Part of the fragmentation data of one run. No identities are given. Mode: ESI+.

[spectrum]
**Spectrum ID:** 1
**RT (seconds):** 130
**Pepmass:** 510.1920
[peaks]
	131.0726; 43
	149.0260; 55
	156.0626; 38
	174.0174; 32
	185.0426; 100
	200.1128; 57
	207.0013; 33
	213.0717; 33
	222.1228; 70
	222.1319; 84
	229.0122; 55
	232.1629; 47
	233.1147; 43
	235.1450; 30
	237.0920; 38
	238.1007; 34
	254.9921; 47
	258.1484; 112
	262.0008; 32
	282.0732; 32
	303.9988; 52
	311.0775; 999
	312.0790; 168
	312.0934; 94
	312.1107; 48
	319.1026; 32
	351.1456; 32
	373.0645; 42
	386.0943; 32
	395.0678; 30
	472.4288; 53

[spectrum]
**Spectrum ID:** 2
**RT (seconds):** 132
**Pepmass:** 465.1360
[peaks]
	81.0309; 106
	102.0601; 96
	120.0818; 115
	124.1223; 183
	130.0508; 115
	150.0977; 120
	166.0756; 115
	168.1059; 120
	184.0274; 125
	194.0498; 96
	197.9778; 96
	205.0515; 164
	226.1364; 115
	251.1471; 101
	262.0167; 130
	274.0335; 125
	286.1642; 115
	292.9619; 101
	297.1815; 217
	313.9994; 106
	329.1438; 188
	333.0593; 125
	333.1234; 159
	350.1288; 140
	360.1382; 154
	365.0779; 260
	368.9539; 140
	372.1345; 106
	377.1215; 115
	378.1802; 298
	400.1445; 144
	405.1742; 111
	448.1545; 173
	448.1741; 135
	457.3741; 197
	465.1410; 999

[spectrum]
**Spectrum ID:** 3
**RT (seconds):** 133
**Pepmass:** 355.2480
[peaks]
	74.0589; 66
	74.0634; 83
	94.9887; 50
	97.0301; 48
	127.0647; 45
	128.0472; 40
	130.0603; 32
	136.0637; 151
	156.0778; 38
	156.1380; 999
	157.0468; 41
	157.1495; 115
	158.1208; 31
	162.0175; 40
	162.0516; 50
	166.1299; 92
	176.0329; 32
	180.0242; 150
	180.0324; 56
	181.0068; 31
	191.0350; 31
	192.1073; 32
	199.0775; 50
	205.0567; 43
	210.0909; 92
	210.8854; 59
	212.9522; 64
	220.1579; 46
	238.1649; 33
	239.0734; 38
	248.0884; 36
	250.9640; 38
	254.8729; 75
	256.8757; 32
	257.0613; 37
	294.1030; 42

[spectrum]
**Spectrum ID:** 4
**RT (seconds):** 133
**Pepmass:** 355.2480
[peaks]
	58.0643; 84
	74.0582; 133
	74.0619; 122
	80.0482; 121
	97.0307; 177
	113.0678; 100
	122.0917; 71
	130.1270; 144
	136.0660; 349
	139.8896; 87
	140.0843; 63
	143.0200; 63
	149.0970; 66
	155.0614; 97
	156.1374; 999
	156.1546; 181
	157.0669; 81
	157.1430; 241
	158.0430; 68
	163.1012; 66
	167.0212; 68
	180.0274; 210
	181.9670; 68
	182.0921; 71
	187.0898; 81
	193.0149; 160
	202.0820; 139
	206.0430; 63
	206.0753; 63
	226.1453; 301
	235.0737; 84
	241.1586; 68
	291.1611; 105
	320.0164; 81
	336.0244; 84
	338.0130; 113

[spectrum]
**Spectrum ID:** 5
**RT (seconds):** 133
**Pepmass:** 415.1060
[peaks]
	55.0513; 52
	88.0400; 82
	102.0570; 50
	116.0408; 162
	116.1174; 68
	121.0761; 40
	134.0423; 443
	134.0499; 180
	155.0427; 50
	156.0682; 47
	161.9759; 49
	165.0260; 55
	177.0975; 70
	180.9599; 40
	189.0959; 53
	197.0368; 42
	199.0182; 44
	209.0225; 63
	215.0562; 210
	216.1236; 999
	216.1778; 49
	217.1271; 128
	233.0384; 53
	234.0885; 49
	242.0870; 57
	243.9650; 47
	254.0733; 95
	273.1316; 53
	292.0446; 52
	302.1547; 63
	318.1350; 139
	321.0849; 45
	327.0939; 102
	336.1209; 40
	369.1615; 40
	379.1801; 53

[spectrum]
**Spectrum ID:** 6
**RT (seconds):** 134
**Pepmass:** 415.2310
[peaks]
	70.0336; 32
	84.0454; 32
	86.0628; 39
	90.0567; 34
	110.0738; 37
	116.0356; 279
	120.0690; 44
	130.0793; 48
	134.0479; 274
	136.0590; 55
	152.0308; 32
	156.0747; 142
	158.0917; 39
	164.9880; 63
	166.0535; 32
	174.1500; 32
	178.0511; 48
	180.1150; 71
	199.0245; 33
	208.0936; 39
	216.1222; 999
	216.1529; 49
	217.1202; 54
	217.1295; 77
	223.0600; 43
	233.9881; 41
	238.1052; 38
	240.0492; 35
	249.0927; 43
	263.0681; 52
	286.9951; 35
	291.0191; 60
	307.1689; 43
	324.3016; 46
	326.1007; 49
	374.1608; 34

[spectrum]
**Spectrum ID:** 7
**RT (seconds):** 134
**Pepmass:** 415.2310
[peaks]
	85.0301; 33
	88.0421; 46
	107.0774; 40
	112.1098; 43
	116.0343; 150
	125.0944; 33
	134.0452; 353
	134.0561; 49
	151.0405; 43
	156.1091; 38
	170.1135; 31
	187.1099; 69
	208.9985; 30
	216.1249; 999
	216.1648; 69
	217.1292; 131
	237.1616; 31
	242.0774; 30
	251.0681; 32
	258.0640; 37
	265.0193; 33
	268.1469; 42
	325.1890; 43
	344.1138; 49
	369.1938; 30

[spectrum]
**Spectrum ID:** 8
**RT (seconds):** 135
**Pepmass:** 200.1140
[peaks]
	79.0545; 34
	98.0974; 427
	100.0563; 47
	114.0720; 93
	124.0932; 35
	126.0727; 40
	140.0883; 279
	142.1038; 999
	182.1353; 339
	183.1377; 38

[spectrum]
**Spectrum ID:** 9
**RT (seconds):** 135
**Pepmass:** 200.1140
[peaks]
	98.0968; 532
	112.0537; 34
	114.0691; 55
	114.0761; 46
	140.0888; 252
	142.1033; 999
	143.1037; 34
	182.1351; 395

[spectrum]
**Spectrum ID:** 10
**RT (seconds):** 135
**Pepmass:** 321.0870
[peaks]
	72.0888; 91
	85.0911; 100
	105.0699; 999
	105.0788; 136
	106.0274; 164
	106.0730; 143
	108.0770; 76
	109.1004; 76
	114.0409; 85
	127.0730; 91
	129.1032; 91
	142.0991; 130
	142.1077; 79
	151.0978; 149
	152.0561; 195
	152.0650; 99
	158.1640; 88
	160.0392; 137
	163.0490; 124
	164.0811; 85
	166.0568; 237
	167.0669; 79
	174.1289; 76
	182.1299; 76
	186.0714; 118
	200.1447; 319
	203.0838; 79
	207.1280; 200
	218.1154; 73
	232.0849; 137
	239.1065; 82
	249.7895; 82
	250.1519; 85
	290.1223; 91
	303.1024; 76
	304.0976; 130

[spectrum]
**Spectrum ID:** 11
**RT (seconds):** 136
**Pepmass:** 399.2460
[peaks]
	80.0566; 86
	82.0730; 64
	95.0479; 52
	97.0289; 41
	98.0367; 53
	101.0652; 64
	104.1075; 72
	113.0697; 62
	137.0136; 41
	138.0600; 91
	139.0872; 45
	142.1026; 52
	148.0450; 41
	149.0278; 55
	152.0343; 64
	160.0583; 124
	182.1314; 63
	182.1395; 179
	183.0413; 84
	183.1315; 50
	189.0532; 50
	194.0414; 76
	197.0574; 52
	200.1494; 999
	205.0908; 62
	219.1003; 81
	222.0341; 76
	222.0417; 88
	223.0467; 76
	237.1265; 81
	254.0969; 46
	259.0277; 67
	270.1570; 41
	271.1334; 52
	287.1433; 76
	355.1775; 52

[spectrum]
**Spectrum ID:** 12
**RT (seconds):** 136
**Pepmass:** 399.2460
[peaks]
	114.0728; 152
	118.0899; 67
	133.0317; 72
	141.0611; 65
	141.9630; 92
	145.0077; 87
	151.0414; 119
	152.0659; 74
	156.0651; 188
	161.0973; 97
	165.1359; 159
	168.0689; 72
	174.0026; 85
	182.1314; 197
	182.1423; 90
	187.0282; 69
	189.0116; 90
	194.0895; 90
	195.0748; 61
	196.9989; 90
	200.1426; 999
	201.1535; 92
	202.1569; 101
	212.0774; 67
	222.0311; 370
	222.0450; 200
	227.9926; 78
	258.0045; 74
	259.1339; 148
	271.1399; 83
	271.9117; 67
	279.0965; 74
	279.1541; 76
	284.1240; 81
	328.1320; 87
	343.1916; 81

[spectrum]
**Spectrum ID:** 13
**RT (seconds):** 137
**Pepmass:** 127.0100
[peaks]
	67.0150; 60
	67.0234; 171
	68.0294; 94
	71.0167; 77
	77.0359; 81
	81.0359; 60
	84.9420; 67
	96.0604; 111
	108.0234; 64
	109.0245; 413
	109.0304; 999
	125.0307; 60

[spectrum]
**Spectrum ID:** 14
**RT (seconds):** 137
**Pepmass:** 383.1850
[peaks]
	84.0452; 103
	84.0503; 134
	96.0843; 161
	100.1178; 95
	138.0596; 88
	151.0443; 145
	156.0533; 114
	156.0647; 699
	157.0695; 82
	162.0793; 316
	163.0993; 174
	166.1258; 860
	167.9968; 123
	168.0465; 120
	169.0462; 123
	196.0292; 85
	206.0654; 237
	209.0549; 272
	209.0657; 107
	222.0320; 95
	229.0467; 297
	234.0562; 131
	252.0727; 907
	255.1716; 999
	256.1771; 281
	262.0973; 114
	263.0095; 114
	273.0941; 88
	278.1917; 107
	295.1349; 88
	297.1507; 167
	298.0789; 104
	298.1596; 95
	312.1306; 92
	352.1205; 101
	366.1527; 82

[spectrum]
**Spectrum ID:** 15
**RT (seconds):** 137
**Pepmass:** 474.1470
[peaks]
	68.0501; 38
	113.0436; 42
	118.0785; 93
	129.1107; 67
	148.0662; 59
	168.0229; 38
	185.0504; 49
	187.1474; 85
	199.1481; 40
	226.1854; 73
	226.9898; 42
	231.1001; 49
	233.0681; 45
	241.8533; 49
	252.1113; 69
	259.1343; 40
	268.0486; 107
	274.0324; 51
	301.0698; 67
	310.0255; 40
	313.1908; 40
	327.1155; 785
	327.1297; 999
	328.1080; 50
	328.1207; 126
	328.1326; 127
	369.0343; 57
	388.8979; 40
	420.1543; 61
	422.0855; 40
	432.1766; 51
	443.2529; 42
	456.1553; 40
	457.1569; 40
	457.1771; 49
	458.1803; 45

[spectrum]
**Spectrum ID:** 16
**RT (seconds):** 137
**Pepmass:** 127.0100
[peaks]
	50.0182; 124
	81.0320; 124
	81.0379; 128
	89.0393; 173
	109.0233; 189
	109.0319; 999
	109.0540; 149

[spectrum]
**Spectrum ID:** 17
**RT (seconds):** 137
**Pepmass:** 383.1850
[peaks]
	84.0467; 69
	136.0613; 140
	138.1255; 80
	148.0697; 107
	149.0323; 78
	151.0367; 122
	153.0452; 73
	156.0706; 185
	160.0606; 64
	162.0767; 93
	162.0867; 121
	166.0306; 62
	166.1218; 267
	188.0617; 84
	206.0727; 173
	207.0819; 96
	211.0475; 84
	211.0704; 249
	232.0237; 73
	234.0629; 131
	252.0694; 854
	252.0812; 999
	253.0567; 62
	255.1624; 122
	255.1776; 121
	256.1719; 82
	263.9665; 89
	263.9768; 98
	268.1068; 93
	271.1150; 116
	278.1438; 127
	289.0791; 80
	297.1482; 89
	348.1079; 62
	355.1452; 80
	366.1915; 87

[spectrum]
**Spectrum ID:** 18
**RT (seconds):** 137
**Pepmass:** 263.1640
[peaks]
	96.0742; 32
	98.0984; 162
	116.1082; 34
	124.0096; 51
	130.0885; 94
	156.1390; 138
	163.0912; 33
	174.1504; 189
	189.0950; 45
	192.0934; 33
	222.1290; 999
	223.1327; 84

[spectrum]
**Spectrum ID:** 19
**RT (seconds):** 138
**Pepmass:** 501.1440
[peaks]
	73.0304; 66
	85.0260; 66
	113.0652; 75
	134.0434; 103
	171.0663; 72
	178.0963; 66
	180.0192; 296
	181.0310; 83
	182.0033; 78
	183.0869; 118
	188.0752; 80
	192.0118; 126
	197.0615; 72
	202.0479; 92
	203.0714; 83
	207.0868; 86
	222.0389; 69
	222.1222; 106
	223.1418; 244
	226.0660; 103
	250.0266; 224
	288.0391; 141
	290.1532; 103
	292.1055; 89
	298.0895; 377
	299.0991; 75
	302.0964; 80
	303.1089; 161
	311.0733; 72
	321.1425; 146
	330.1379; 75
	340.0685; 123
	379.0577; 66
	412.1377; 72
	429.1497; 999
	431.1268; 75

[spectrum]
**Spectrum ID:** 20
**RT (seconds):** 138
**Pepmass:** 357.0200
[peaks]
	95.0172; 48
	97.0349; 67
	112.0884; 67
	116.0726; 36
	135.0529; 36
	136.0617; 35
	139.0374; 57
	145.0598; 41
	150.0612; 38
	156.0765; 128
	162.0105; 288
	165.0952; 36
	167.0766; 39
	168.0661; 38
	176.1022; 36
	179.7927; 39
	180.0204; 999
	181.0249; 127
	182.0029; 36
	188.1506; 82
	200.1047; 44
	209.1604; 44
	218.0741; 42
	225.0854; 73
	229.0208; 55
	229.1171; 47
	230.1827; 108
	251.1812; 57
	256.0404; 36
	272.0258; 86
	276.0826; 38
	288.9865; 44
	292.1676; 39
	299.1024; 35
	340.1093; 111
	340.1936; 54

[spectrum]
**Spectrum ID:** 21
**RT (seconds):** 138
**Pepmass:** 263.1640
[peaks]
	81.0381; 34
	98.0959; 129
	99.1064; 41
	114.0927; 41
	116.1066; 34
	130.0841; 113
	130.0903; 72
	156.1357; 49
	174.1465; 124
	180.9555; 43
	182.0433; 68
	192.0991; 31
	222.1288; 999
	223.1335; 77

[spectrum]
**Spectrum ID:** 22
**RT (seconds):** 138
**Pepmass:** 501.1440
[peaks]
	135.0692; 121
	137.0595; 117
	179.0810; 109
	180.0148; 379
	180.0262; 999
	182.0010; 218
	201.0871; 109
	217.1269; 144
	222.0271; 323
	222.0349; 293
	226.0681; 191
	226.0772; 113
	239.1146; 164
	244.0797; 191
	250.0437; 210
	257.1167; 121
	259.0711; 152
	289.0000; 136
	298.0871; 685
	302.1231; 128
	303.1021; 349
	309.1011; 187
	339.0493; 109
	339.1623; 109
	341.0465; 175
	345.1363; 117
	355.1452; 105
	356.0440; 105
	404.1828; 136
	411.1329; 337
	411.1515; 114
	429.1409; 354
	429.1566; 222
	429.1711; 221
	461.1287; 164
	466.1945; 175

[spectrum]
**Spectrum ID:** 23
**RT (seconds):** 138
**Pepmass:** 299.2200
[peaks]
	83.0855; 211
	84.0513; 39
	98.1027; 31
	100.1124; 999
	101.1133; 89
	101.1225; 34
	129.0677; 38
	142.1004; 49
	143.9966; 40
	144.0045; 32
	178.0835; 42
	181.0216; 37
	182.1348; 296
	182.1436; 76
	200.0644; 32
	200.1444; 314
	200.1562; 162
	200.1685; 37
	213.0103; 56
	234.0363; 47
	287.1967; 30

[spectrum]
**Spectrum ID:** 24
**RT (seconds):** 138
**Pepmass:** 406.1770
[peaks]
	96.0473; 97
	97.0297; 41
	100.9939; 39
	117.0152; 39
	127.0436; 36
	129.0552; 37
	144.0642; 52
	154.0614; 37
	178.1214; 117
	192.1065; 57
	205.0725; 53
	208.1365; 55
	218.0583; 33
	226.1484; 434
	228.1600; 87
	231.0761; 64
	233.0694; 72
	233.0795; 49
	244.1522; 999
	245.1550; 105
	245.1662; 60
	262.1642; 187
	262.1794; 35
	273.0923; 35
	275.0861; 36
	278.1640; 35
	290.0981; 40
	334.0590; 36
	342.1936; 65
	346.1494; 37
	360.1941; 36
	370.2072; 67
	388.1346; 45
	388.1990; 387
	389.1038; 43
	389.1414; 66

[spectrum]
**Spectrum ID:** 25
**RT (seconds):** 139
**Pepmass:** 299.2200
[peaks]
	55.0580; 56
	69.0391; 35
	83.0849; 212
	83.0920; 73
	100.1133; 999
	101.1150; 31
	101.1241; 31
	110.9807; 61
	128.0043; 80
	142.1072; 185
	144.9944; 33
	151.0367; 32
	153.0073; 38
	164.0371; 31
	167.9964; 33
	182.1364; 368
	192.0433; 33
	200.1482; 505
	213.0097; 36
	234.0347; 62

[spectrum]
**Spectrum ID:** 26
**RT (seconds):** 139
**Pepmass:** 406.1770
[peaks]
	112.1119; 58
	113.0367; 56
	127.0442; 32
	128.0741; 45
	139.0419; 40
	162.0762; 88
	166.0183; 51
	172.0622; 33
	174.0844; 43
	178.1196; 128
	178.1290; 44
	212.1511; 42
	214.0629; 41
	226.1483; 344
	233.0641; 46
	233.0741; 41
	244.1553; 999
	245.1524; 83
	245.1666; 61
	259.0822; 33
	262.1659; 69
	306.1231; 44
	317.1147; 32
	359.1834; 50
	388.1902; 80

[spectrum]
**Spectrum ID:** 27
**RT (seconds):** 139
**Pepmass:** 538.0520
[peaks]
	113.0374; 118
	130.0606; 112
	160.0329; 121
	168.0654; 62
	170.0121; 131
	180.0225; 999
	180.0312; 341
	181.0285; 69
	182.0251; 185
	214.1487; 220
	217.1094; 121
	222.0344; 121
	242.0984; 84
	279.0292; 157
	290.0898; 82
	292.9795; 71
	293.9773; 73
	339.0334; 99
	351.0076; 246
	356.9925; 175
	357.0435; 241
	357.0664; 71
	359.1751; 67
	376.1435; 73
	382.0002; 181
	382.0200; 65
	392.9935; 86
	441.0260; 86
	447.1117; 71
	474.2075; 97
	490.3808; 71
	513.0496; 179
	513.0696; 179
	513.0940; 108
	515.0628; 123
	520.1611; 95

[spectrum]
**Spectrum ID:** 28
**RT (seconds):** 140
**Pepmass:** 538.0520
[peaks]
	115.0498; 138
	118.0863; 80
	156.0697; 106
	170.0123; 325
	170.0792; 80
	180.0221; 999
	181.0258; 168
	182.0201; 312
	201.0144; 96
	214.1427; 101
	216.0871; 80
	222.0300; 287
	223.0305; 130
	223.0463; 82
	232.1625; 159
	233.1575; 96
	239.9449; 88
	299.0776; 74
	308.9988; 112
	332.0733; 93
	339.0840; 77
	344.1127; 136
	359.0474; 101
	359.1375; 77
	380.0306; 90
	382.0118; 112
	411.0577; 96
	411.1508; 82
	420.1278; 136
	471.0573; 88
	501.0951; 122
	513.0468; 287
	513.0729; 458
	515.0508; 128
	520.2309; 114
	521.1192; 101

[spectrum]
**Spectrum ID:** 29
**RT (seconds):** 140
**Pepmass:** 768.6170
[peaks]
	128.0699; 298
	144.0738; 89
	163.0714; 57
	168.0686; 211
	170.0820; 412
	170.0945; 183
	188.0779; 125
	188.0929; 999
	190.0919; 84
	228.1057; 84
	269.1341; 164
	284.0669; 63
	361.1270; 322
	362.1232; 89
	379.1244; 63
	379.1505; 57
	380.1391; 107
	392.1755; 81
	405.1452; 57
	406.1469; 65
	421.1400; 57
	421.1589; 112
	422.1590; 78
	423.1650; 76
	474.2263; 97
	500.0007; 97
	507.1067; 91
	548.2078; 407
	548.2400; 68
	563.0594; 89
	566.2151; 355
	566.2375; 136
	567.2254; 206
	609.2678; 70
	663.2061; 63
	671.2841; 112

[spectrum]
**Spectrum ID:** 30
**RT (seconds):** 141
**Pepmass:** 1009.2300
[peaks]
	491.1275; 999
	492.1319; 136
	541.0801; 159
	542.0900; 39

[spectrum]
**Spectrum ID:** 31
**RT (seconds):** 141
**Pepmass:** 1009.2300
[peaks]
	491.1262; 999
	492.1302; 152
	541.0826; 153
	542.0824; 36

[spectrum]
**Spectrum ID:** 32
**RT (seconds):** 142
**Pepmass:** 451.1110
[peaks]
	127.0415; 41
	131.0347; 49
	146.0553; 73
	146.0673; 82
	159.0649; 40
	170.0627; 71
	178.1349; 40
	188.0672; 79
	188.0776; 104
	202.0739; 44
	202.0876; 52
	209.0927; 39
	212.0719; 165
	212.0900; 36
	213.0794; 59
	222.1199; 36
	226.0848; 46
	226.1538; 151
	227.0993; 61
	240.0619; 65
	244.1587; 999
	252.0822; 42
	254.0776; 81
	262.1512; 50
	262.1681; 170
	263.0666; 40
	267.0793; 43
	272.0911; 43
	272.1035; 132
	290.1137; 89
	307.0972; 41
	324.1277; 50
	359.1413; 37
	361.1069; 49
	385.1067; 78
	434.1980; 94

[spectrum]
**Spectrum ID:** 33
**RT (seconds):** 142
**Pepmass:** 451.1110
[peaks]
	127.0452; 38
	141.0680; 43
	146.0622; 118
	146.0682; 31
	156.0675; 60
	174.0529; 66
	174.0659; 76
	178.1302; 62
	188.0729; 122
	192.0650; 49
	192.0837; 32
	202.0764; 82
	212.0704; 114
	214.1085; 34
	224.0700; 40
	226.1476; 204
	236.1620; 41
	240.0705; 47
	244.1568; 999
	252.0922; 159
	258.1426; 47
	262.1609; 222
	274.0357; 73
	282.0710; 39
	286.1098; 33
	290.1045; 41
	332.1124; 44
	334.1163; 35
	376.1635; 31
	390.1436; 31
	394.7912; 39
	434.1950; 85
	434.2127; 90

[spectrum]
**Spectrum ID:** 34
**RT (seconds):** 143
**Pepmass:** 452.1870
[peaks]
	98.0655; 113
	129.0722; 73
	132.0453; 208
	151.0433; 73
	178.1217; 135
	189.0980; 95
	190.0325; 146
	194.1012; 73
	200.0992; 77
	201.0811; 104
	202.0779; 72
	222.1359; 113
	226.1481; 250
	232.0627; 84
	235.1157; 157
	244.1005; 95
	244.1470; 360
	244.1588; 999
	245.1591; 194
	253.0831; 73
	262.0378; 77
	262.1613; 228
	262.1692; 136
	265.1196; 84
	266.1248; 93
	274.0847; 66
	275.0670; 62
	275.1386; 108
	291.0719; 73
	292.0981; 64
	340.0496; 66
	346.0463; 139
	363.0243; 62
	417.2139; 155
	434.2100; 328
	435.2394; 80

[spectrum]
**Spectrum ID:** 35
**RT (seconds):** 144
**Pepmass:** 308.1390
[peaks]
	55.0183; 50
	73.0309; 32
	100.1146; 47
	101.0235; 999
	102.0283; 42
	129.0464; 33
	129.0705; 72
	141.0476; 35
	141.0574; 186
	147.0605; 59
	150.1172; 35
	159.0186; 42
	159.0662; 558
	175.0687; 40
	178.1245; 38
	182.0793; 34
	187.0400; 36
	206.1243; 41
	208.0726; 36
	210.0906; 31
	219.0526; 46
	226.1837; 38
	234.1153; 52
	246.1287; 42
	263.1486; 41
	291.1298; 49

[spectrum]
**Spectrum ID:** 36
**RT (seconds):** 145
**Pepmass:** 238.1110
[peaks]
	93.0740; 70
	94.0750; 113
	103.0534; 80
	108.0824; 85
	120.9953; 60
	121.0665; 78
	134.0931; 137
	134.1031; 101
	135.1071; 999
	136.0832; 64
	136.9384; 111
	139.0813; 57
	141.0670; 85
	146.0680; 56
	146.1018; 252
	146.1080; 70
	148.1112; 54
	149.0642; 82
	151.0917; 109
	155.0865; 76
	160.0473; 85
	160.1135; 89
	163.0977; 87
	166.0895; 56
	174.1325; 66
	176.1090; 115
	177.0769; 145
	178.0134; 54
	178.1208; 350
	178.1279; 684
	179.1282; 207
	180.1139; 109
	182.0508; 52
	182.2326; 54
	202.1296; 62
	226.0658; 60

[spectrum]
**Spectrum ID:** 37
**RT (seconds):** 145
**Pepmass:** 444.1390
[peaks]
	128.0736; 406
	139.0811; 484
	140.0816; 468
	140.9872; 624
	144.0656; 406
	159.0900; 921
	163.1066; 468
	173.1334; 453
	174.1255; 437
	180.0251; 656
	185.0896; 390
	199.0800; 718
	207.1028; 406
	219.1014; 390
	226.0659; 718
	227.0557; 624
	233.1144; 656
	245.1203; 515
	248.0528; 578
	263.0971; 437
	272.0700; 624
	276.1212; 437
	298.1430; 453
	299.0835; 437
	301.1404; 437
	311.1581; 406
	318.0779; 671
	327.1222; 999
	331.1624; 390
	338.1338; 421
	340.9839; 406
	341.0558; 390
	347.2030; 421
	362.0308; 390
	426.2362; 515
	427.1431; 437

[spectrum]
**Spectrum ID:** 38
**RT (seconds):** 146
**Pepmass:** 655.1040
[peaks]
	70.0291; 79
	134.0493; 49
	183.0460; 124
	203.0699; 58
	260.1025; 88
	316.0416; 141
	316.1139; 67
	342.0241; 112
	343.0430; 59
	358.0323; 85
	359.0454; 58
	360.0332; 189
	384.0394; 65
	385.0590; 60
	385.0717; 53
	402.0440; 192
	411.0322; 81
	411.0485; 124
	412.0446; 140
	429.0459; 343
	430.0500; 77
	436.0482; 79
	457.0450; 999
	458.0446; 295
	459.0584; 47
	493.0679; 77
	499.0603; 328
	524.2225; 59
	535.0806; 49
	536.0764; 65
	547.0654; 52
	567.1708; 72
	571.0822; 56
	583.0784; 50
	601.0964; 95
	611.5205; 47

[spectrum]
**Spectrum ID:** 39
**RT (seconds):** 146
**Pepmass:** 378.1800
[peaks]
	85.0270; 137
	87.0463; 73
	115.0401; 159
	118.0877; 97
	121.0346; 105
	127.0776; 100
	139.0919; 75
	151.0786; 73
	156.0697; 280
	165.0768; 89
	166.1293; 113
	169.0941; 105
	174.0585; 89
	188.0823; 127
	188.1037; 116
	198.0410; 97
	200.0735; 70
	200.1642; 145
	214.9822; 73
	224.0329; 108
	232.1524; 984
	232.1619; 999
	233.0836; 84
	233.1567; 111
	233.1670; 141
	255.0554; 73
	263.1468; 94
	267.1351; 108
	280.1021; 75
	291.0840; 84
	291.1053; 215
	299.0559; 73
	303.0378; 70
	317.0528; 87
	318.1525; 110
	361.1888; 73

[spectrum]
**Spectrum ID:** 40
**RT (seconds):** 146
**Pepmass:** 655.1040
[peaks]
	188.0670; 42
	189.0851; 38
	291.1378; 40
	314.0306; 42
	339.9833; 42
	340.1230; 44
	342.0110; 118
	342.0266; 122
	343.0405; 85
	347.0555; 40
	359.0340; 42
	361.0314; 40
	369.1136; 55
	375.1190; 85
	384.0264; 40
	386.0595; 71
	388.0592; 73
	394.0369; 45
	396.1306; 67
	402.0415; 80
	411.0332; 69
	428.0744; 40
	429.0502; 133
	440.0233; 44
	453.0501; 102
	457.0415; 999
	494.0761; 47
	499.0505; 182
	499.0713; 49
	535.0767; 78
	545.2198; 40
	547.1339; 45
	555.0779; 40
	556.0387; 47
	573.1370; 42
	638.2285; 140

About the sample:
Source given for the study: cover crops
Study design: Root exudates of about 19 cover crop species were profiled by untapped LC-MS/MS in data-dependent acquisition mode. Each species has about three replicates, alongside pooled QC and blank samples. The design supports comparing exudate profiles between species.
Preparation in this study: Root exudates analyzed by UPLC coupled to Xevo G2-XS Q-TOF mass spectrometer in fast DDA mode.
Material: root exudate
Title: CoverCrop RootExudates LCMS/MS DDA
